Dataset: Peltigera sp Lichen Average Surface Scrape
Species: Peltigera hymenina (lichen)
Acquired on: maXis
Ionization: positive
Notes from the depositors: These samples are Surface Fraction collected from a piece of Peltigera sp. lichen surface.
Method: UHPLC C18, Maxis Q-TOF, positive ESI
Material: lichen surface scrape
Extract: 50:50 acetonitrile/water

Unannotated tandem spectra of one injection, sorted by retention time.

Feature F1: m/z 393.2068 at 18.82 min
(134.0153 4) / (141.8972 4) / (145.1734 4) / (177.8891 4) / (220.9284 3) / (226.9506 3) / (228.0283 3) / (236.1510 3) / (263.1963 3) / (296.8700 3) / (322.7422 3) / (344.2012 4) / (355.1765 3) / (358.8959 3) / (369.9060 3) / (371.3390 3) / (391.3154 8) / (393.2090 100)

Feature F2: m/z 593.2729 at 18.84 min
(173.0752 7) / (402.8353 3) / (447.2168 4) / (448.2164 3) / (455.3107 4) / (460.2205 7) / (461.2324 10) / (473.2391 3) / (493.2528 5) / (505.2242 4) / (533.2540 24) / (534.2557 13) / (535.2517 4) / (555.8453 3) / (565.2722 4) / (590.4001 4) / (591.3687 4) / (593.2729 100)

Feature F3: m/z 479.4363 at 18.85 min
(117.0722 20) / (137.0600 12) / (221.1753 14) / (226.1410 10) / (250.1771 11) / (266.1647 12) / (321.3288 14) / (404.7270 9) / (408.3077 12) / (421.3559 24) / (422.3662 11) / (437.2964 10) / (438.9428 10) / (441.2943 10) / (459.4066 10) / (461.4253 30) / (462.4298 31) / (479.4372 100)

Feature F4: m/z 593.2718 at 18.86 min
(173.0774 5) / (446.2176 4) / (460.2245 7) / (461.2315 6) / (462.2429 4) / (463.2405 4) / (493.2645 3) / (505.2294 6) / (506.2152 6) / (506.2621 3) / (533.2536 25) / (534.2653 11) / (535.2542 6) / (561.2497 4) / (562.3428 5) / (564.2349 4) / (565.2877 4) / (593.2742 100)

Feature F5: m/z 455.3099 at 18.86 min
(68.9955 9) / (137.1299 11) / (173.0828 11) / (217.1639 9) / (231.2554 12) / (237.0725 9) / (295.8592 8) / (328.0990 10) / (342.9506 12) / (371.1633 9) / (373.1591 13) / (398.3615 9) / (399.3672 10) / (437.4427 9) / (452.3144 9) / (452.8193 9) / (453.3129 10) / (455.3123 100)

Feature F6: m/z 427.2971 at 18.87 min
(133.0976 32) / (134.1052 36) / (158.9591 55) / (188.1057 35) / (191.1011 31) / (223.9711 33) / (226.9501 100) / (257.7102 33) / (261.2143 32) / (272.3182 32) / (280.9012 31) / (294.8228 33) / (311.2965 33) / (375.1534 37) / (383.1912 42) / (395.9420 32) / (408.3665 33) / (409.2599 33)

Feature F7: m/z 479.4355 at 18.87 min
(125.1073 10) / (221.1859 9) / (225.1302 9) / (233.1601 10) / (259.0827 10) / (322.3313 17) / (333.3145 13) / (348.6762 11) / (383.1717 10) / (421.3603 17) / (435.3550 11) / (436.3676 18) / (437.4260 12) / (441.2919 12) / (461.4231 30) / (462.4259 21) / (477.2776 11) / (479.4417 100)

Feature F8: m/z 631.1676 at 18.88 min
(158.9617 13) / (226.9541 25) / (357.0694 6) / (362.9225 12) / (417.2627 7) / (442.2720 6) / (547.3503 8) / (555.2057 7) / (568.0538 7) / (598.3820 6) / (598.8900 12) / (617.4146 6) / (627.4899 6) / (628.4016 7) / (629.4327 8) / (629.4814 8) / (629.5609 8) / (631.1700 100)

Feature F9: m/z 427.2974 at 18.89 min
(109.0984 5) / (158.9658 5) / (217.1990 5) / (226.8456 5) / (226.9500 36) / (233.1904 7) / (252.1301 5) / (263.1962 5) / (294.9356 10) / (313.2413 5) / (361.2108 5) / (387.2591 5) / (390.1967 5) / (415.8653 6) / (424.7481 5) / (425.1852 7) / (425.3812 6) / (427.3013 100)

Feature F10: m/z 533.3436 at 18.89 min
(175.1127 10) / (188.1002 10) / (207.0741 8) / (265.9590 9) / (289.8070 8) / (305.2197 10) / (375.3191 9) / (460.3423 9) / (465.2962 12) / (469.8970 8) / (482.1116 13) / (493.3242 10) / (530.3533 9) / (531.3758 15) / (531.4312 12) / (531.4677 11) / (531.5230 9) / (533.3412 100)

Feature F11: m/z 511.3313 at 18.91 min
(158.9709 8) / (227.9562 9) / (243.9306 9) / (247.0897 9) / (395.2018 9) / (405.2795 8) / (415.2650 8) / (436.2571 9) / (444.2500 9) / (447.2881 10) / (447.9493 8) / (455.3046 10) / (475.3924 9) / (508.5499 8) / (509.3354 13) / (509.4073 9) / (509.4818 10) / (511.3317 100)

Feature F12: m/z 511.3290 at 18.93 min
(136.0994 37) / (158.9616 33) / (184.0957 37) / (252.8641 36) / (258.1164 33) / (283.2647 50) / (364.2474 44) / (373.1498 34) / (373.1902 37) / (440.9550 35) / (441.3170 35) / (467.3727 34) / (471.2583 37) / (492.3217 35) / (508.3567 64) / (508.5451 55) / (509.3398 100) / (509.5518 34)
